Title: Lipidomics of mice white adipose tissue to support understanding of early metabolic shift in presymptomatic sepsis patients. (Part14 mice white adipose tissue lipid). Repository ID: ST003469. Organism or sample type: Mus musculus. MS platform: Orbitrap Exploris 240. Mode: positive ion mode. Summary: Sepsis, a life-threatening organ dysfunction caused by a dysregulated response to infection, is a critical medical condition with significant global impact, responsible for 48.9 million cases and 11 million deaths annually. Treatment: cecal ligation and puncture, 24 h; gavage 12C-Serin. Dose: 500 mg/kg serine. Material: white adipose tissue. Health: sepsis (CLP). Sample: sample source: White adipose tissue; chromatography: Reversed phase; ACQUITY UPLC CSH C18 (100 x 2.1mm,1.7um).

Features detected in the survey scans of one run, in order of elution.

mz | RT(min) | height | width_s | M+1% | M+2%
984.237 | 12.19 | 1.3e6 | 13 | 94 | 86
563.465 | 12.19 | 6.6e5 | 10 | 37 | 8
785.653 | 12.19 | 3.8e5 | 13 | 47 | -
558.509 | 12.19 | 3.2e5 | 11 | 38 | -
772.621 | 12.19 | 2.5e5 | 17 | - | -
988.235 | 12.20 | 3.6e5 | 13 | 43 | -
579.439 | 12.20 | 2.8e5 | 11 | 38 | -
1040.298 | 12.20 | 2.3e5 | 11 | 94 | 90
1012.268 | 12.21 | 4.6e5 | 11 | 93 | 93
987.236 | 12.23 | 7.0e5 | 13 | - | -
909.239 | 12.24 | 3.6e5 | 12 | - | -
911.237 | 12.24 | 1.7e5 | 12 | 48 | 24
778.578 | 12.24 | 1.7e5 | 13 | - | -
910.238 | 12.28 | 3.0e5 | 12 | - | -
1100.266 | 12.28 | 2.6e5 | 11 | 104 | 99
908.238 | 12.29 | 3.7e5 | 13 | - | -
1044.204 | 12.30 | 6.1e5 | 13 | 90 | 96
762.601 | 12.33 | 1.0e6 | 15 | 46 | 11
610.220 | 12.36 | 2.2e5 | 12 | 64 | -
741.266 | 12.36 | 1.9e5 | 10 | 68 | 35
740.265 | 12.39 | 2.4e5 | 11 | - | -
1136.253 | 12.39 | 2.0e5 | 11 | - | -
1134.254 | 12.39 | 1.8e5 | 13 | - | -
655.495 | 12.40 | 2.7e5 | 9 | 49 | -
650.536 | 12.43 | 8.7e5 | 13 | 43 | -
671.465 | 12.43 | 2.8e5 | 11 | 42 | 15
1135.254 | 12.43 | 1.7e5 | 13 | - | -
706.598 | 12.44 | 4.0e5 | 11 | 50 | -
692.583 | 12.44 | 2.2e5 | 12 | 49 | -
678.567 | 12.47 | 3.6e5 | 9 | 44 | -
285.242 | 12.56 | 2.4e5 | 11 | 26 | -
640.588 | 12.58 | 9.0e5 | 12 | 40 | -
339.289 | 12.58 | 3.0e5 | 10 | - | -
666.415 | 12.58 | 1.8e5 | 11 | 50 | -
313.274 | 12.59 | 1.2e6 | 11 | 25 | -
719.438 | 12.59 | 3.9e5 | 13 | 48 | -
668.263 | 12.59 | 3.5e5 | 10 | 58 | 42
648.556 | 12.60 | 8.3e5 | 11 | - | -
651.451 | 12.60 | 8.1e5 | 13 | 51 | 13
549.487 | 12.61 | 2.2e6 | 10 | 40 | -
626.572 | 12.61 | 2.0e6 | 12 | 47 | 10
567.498 | 12.61 | 1.5e6 | 9 | 46 | 11
311.258 | 12.61 | 9.9e5 | 9 | - | -
951.360 | 12.61 | 5.2e5 | 10 | 54 | 33
1171.945 | 12.61 | 4.4e5 | 9 | 86 | 48
299.062 | 12.61 | 2.5e5 | 22 | - | -
628.532 | 12.61 | 1.9e5 | 10 | 49 | -
934.341 | 12.62 | 4.6e5 | 9 | - | -
653.512 | 12.62 | 3.3e5 | 10 | 51 | -
936.344 | 12.62 | 3.3e5 | 11 | 67 | -
592.490 | 12.62 | 2.5e5 | 10 | - | -
787.426 | 12.62 | 2.0e5 | 12 | - | -
627.497 | 12.62 | 1.8e5 | 12 | - | -
1158.981 | 12.63 | 6.3e5 | 10 | - | -
649.560 | 12.63 | 3.9e5 | 10 | 33 | -
1205.987 | 12.63 | 3.4e5 | 10 | 82 | -
1045.204 | 12.63 | 3.2e5 | 12 | - | -
1044.203 | 12.63 | 3.0e5 | 13 | - | -
1151.017 | 12.63 | 2.5e5 | 6 | 83 | -
1047.203 | 12.63 | 2.0e5 | 11 | - | -
919.310 | 12.63 | 1.9e5 | 12 | - | -
914.230 | 12.63 | 1.8e5 | 14 | 61 | -
633.488 | 12.63 | 1.7e5 | 8 | - | -
948.361 | 12.64 | 1.3e6 | 10 | 83 | 67
676.587 | 12.64 | 6.2e5 | 14 | 44 | 11
728.559 | 12.64 | 5.0e5 | 12 | 53 | 20
622.541 | 12.64 | 3.5e5 | 15 | 48 | -
1100.266 | 12.64 | 2.9e5 | 11 | 91 | 101
312.262 | 12.64 | 2.0e5 | 9 | - | -
639.496 | 12.65 | 2.2e6 | 14 | 42 | -
920.330 | 12.65 | 1.5e6 | 9 | 78 | 69
663.575 | 12.65 | 4.7e5 | 13 | 31 | -
935.345 | 12.65 | 3.5e5 | 12 | - | -
933.323 | 12.65 | 2.8e5 | 11 | - | -
899.294 | 12.65 | 2.3e5 | 10 | - | -
551.494 | 12.65 | 1.9e5 | 9 | - | -
655.468 | 12.66 | 1.0e6 | 15 | 46 | 42
1046.203 | 12.66 | 3.8e5 | 12 | - | -
811.669 | 12.67 | 1.7e6 | 14 | 55 | -
355.070 | 12.68 | 1.7e5 | 15 | - | -
810.599 | 12.70 | 3.0e5 | 18 | - | -
641.503 | 12.70 | 2.4e5 | 13 | - | -
813.675 | 12.72 | 2.6e5 | 14 | - | -
913.232 | 12.72 | 2.1e5 | 16 | - | -
967.302 | 12.74 | 2.1e5 | 13 | - | -
908.238 | 12.76 | 1.5e6 | 11 | 88 | 80
964.301 | 12.76 | 3.7e5 | 13 | 92 | 95
785.653 | 12.81 | 7.6e5 | 19 | 53 | -
728.620 | 12.81 | 3.4e5 | 10 | 51 | 15
714.603 | 12.82 | 8.2e5 | 9 | 52 | -
707.501 | 12.82 | 7.2e5 | 11 | - | -
691.528 | 12.83 | 1.2e6 | 12 | 48 | -
1014.267 | 12.83 | 6.4e5 | 11 | 62 | -
811.603 | 12.83 | 1.7e5 | 13 | - | -
716.617 | 12.85 | 3.6e5 | 13 | 55 | -
1028.283 | 12.85 | 2.9e5 | 11 | 66 | 38
1040.299 | 12.86 | 1.7e6 | 12 | 100 | 89
667.518 | 12.87 | 5.7e5 | 14 | - | -
820.279 | 12.87 | 2.8e5 | 12 | 54 | -
682.488 | 12.88 | 1.3e6 | 14 | - | -
702.603 | 12.88 | 1.0e6 | 18 | 59 | -
1012.267 | 12.88 | 7.3e5 | 10 | 93 | -
640.578 | 12.89 | 8.2e5 | 13 | - | -
1181.986 | 12.89 | 5.1e5 | 10 | 76 | 33
741.195 | 12.90 | 4.4e5 | 10 | 55 | 49
658.510 | 12.90 | 1.8e5 | 7 | - | -
1258.018 | 12.91 | 9.2e5 | 12 | 83 | -
643.529 | 12.91 | 4.6e5 | 12 | 47 | -
777.234 | 12.91 | 2.4e5 | 16 | - | -
521.328 | 12.91 | 2.0e5 | 11 | - | -
818.279 | 12.92 | 4.8e5 | 13 | 73 | -
683.485 | 12.94 | 7.5e5 | 14 | - | -
1252.012 | 12.95 | 1.8e5 | 6 | - | -
654.547 | 12.96 | 5.9e5 | 10 | - | -
637.558 | 12.96 | 2.7e5 | 10 | - | -
649.560 | 12.96 | 2.3e5 | 12 | - | -
659.505 | 12.96 | 2.2e5 | 11 | - | -
704.611 | 12.96 | 1.8e5 | 10 | - | -
611.568 | 12.97 | 5.5e5 | 9 | - | -
242.121 | 12.97 | 2.2e5 | 14 | - | -
1270.975 | 12.97 | 1.9e5 | 6 | - | -
1223.977 | 12.98 | 6.8e5 | 9 | 93 | 36
1203.047 | 12.98 | 5.5e5 | 7 | 88 | 44
1260.026 | 12.99 | 3.4e5 | 12 | - | -
611.609 | 12.99 | 3.1e5 | 9 | - | -
655.551 | 12.99 | 2.2e5 | 10 | - | -
807.425 | 12.99 | 1.7e5 | 14 | - | -
796.584 | 13.00 | 5.5e5 | 11 | 57 | -
776.232 | 13.00 | 2.2e5 | 12 | - | -
548.540 | 13.03 | 2.5e5 | 7 | 49 | -
566.551 | 13.05 | 4.3e5 | 7 | 36 | -
620.561 | 13.05 | 2.9e5 | 6 | - | -
592.530 | 13.06 | 1.2e6 | 8 | - | -
648.592 | 13.06 | 5.4e5 | 6 | 45 | -
670.241 | 13.06 | 1.9e5 | 24 | - | -
639.639 | 13.06 | 1.7e5 | 7 | - | -
597.486 | 13.07 | 4.0e5 | 5 | 46 | -
634.576 | 13.07 | 2.6e5 | 6 | - | -
671.466 | 13.07 | 1.8e5 | 4 | - | -
718.598 | 13.08 | 9.5e5 | 4 | 54 | -
697.480 | 13.08 | 7.4e5 | 5 | 48 | -
1012.268 | 13.09 | 8.4e5 | 4 | 74 | 75
722.528 | 13.09 | 5.6e5 | 7 | - | -
682.513 | 13.09 | 5.1e5 | 4 | - | -
1026.283 | 13.09 | 4.4e5 | 4 | - | -
655.492 | 13.09 | 2.2e5 | 4 | - | -
1029.285 | 13.09 | 2.0e5 | 5 | - | -
1041.299 | 13.10 | 1.7e6 | 5 | 94 | 63
732.614 | 13.10 | 1.7e6 | 5 | 42 | -
704.582 | 13.10 | 1.3e6 | 5 | 46 | -
708.510 | 13.10 | 9.9e5 | 6 | 41 | -
707.500 | 13.10 | 9.7e5 | 5 | - | -
714.603 | 13.10 | 9.1e5 | 5 | 39 | -
989.237 | 13.10 | 7.8e5 | 5 | 43 | -
728.619 | 13.10 | 6.5e5 | 4 | 48 | -
967.210 | 13.10 | 3.5e5 | 4 | - | -
368.425 | 13.10 | 3.2e5 | 8 | - | -
710.395 | 13.10 | 2.3e5 | 13 | - | -
350.254 | 13.10 | 2.3e5 | 18 | - | -
742.633 | 13.10 | 1.9e5 | 4 | - | -
650.535 | 13.11 | 1.6e6 | 6 | 58 | -
1100.266 | 13.11 | 8.7e5 | 4 | 99 | 90
1048.202 | 13.11 | 7.8e5 | 4 | - | -
745.454 | 13.11 | 6.4e5 | 3 | - | -
684.487 | 13.11 | 4.3e5 | 3 | - | -
970.209 | 13.11 | 2.8e5 | 3 | - | -
814.633 | 13.12 | 1.7e6 | 7 | - | -
667.605 | 13.13 | 1.6e6 | 6 | - | -
696.577 | 13.14 | 1.7e6 | 4 | - | -
1223.977 | 13.14 | 1.1e6 | 5 | - | -
785.652 | 13.14 | 1.0e6 | 5 | - | -
910.237 | 13.14 | 9.3e5 | 3 | - | -
677.466 | 13.16 | 2.3e6 | 7 | 48 | -
331.284 | 13.16 | 2.3e6 | 3 | - | -
245.226 | 13.16 | 1.9e6 | 5 | - | -
624.557 | 13.16 | 1.7e6 | 5 | - | -
668.178 | 13.16 | 1.5e6 | 3 | - | -
712.587 | 13.16 | 1.2e6 | 3 | - | -
634.539 | 13.16 | 8.3e5 | 6 | - | -
757.226 | 13.17 | 1.5e6 | 5 | - | -
759.229 | 13.17 | 1.0e6 | 4 | - | -
339.279 | 13.17 | 8.9e5 | 3 | - | -
667.176 | 13.19 | 2.1e6 | 4 | - | -
299.062 | 13.21 | 1.8e6 | 3 | - | -
355.070 | 13.21 | 1.8e6 | 3 | - | -
482.404 | 13.21 | 6.6e5 | 8 | - | -
1135.255 | 13.22 | 2.1e6 | 6 | 97 | -
359.028 | 13.22 | 1.8e6 | 3 | - | -
227.449 | 13.24 | 2.1e6 | 9 | - | -
650.571 | 13.25 | 2.3e6 | 5 | - | -
968.212 | 13.25 | 2.2e6 | 6 | - | -
680.562 | 13.25 | 2.2e6 | 5 | - | -
1195.220 | 13.27 | 1.3e6 | 5 | - | -
759.631 | 13.29 | 1.2e6 | 3 | - | -
730.598 | 13.31 | 1.2e6 | 2 | - | -
707.523 | 13.31 | 8.4e5 | 3 | - | -
771.232 | 13.31 | 6.1e5 | 4 | - | -
863.636 | 13.31 | 6.0e5 | 5 | - | -
1128.371 | 13.32 | 1.8e6 | 4 | - | -
660.556 | 13.32 | 1.6e6 | 4 | 43 | -
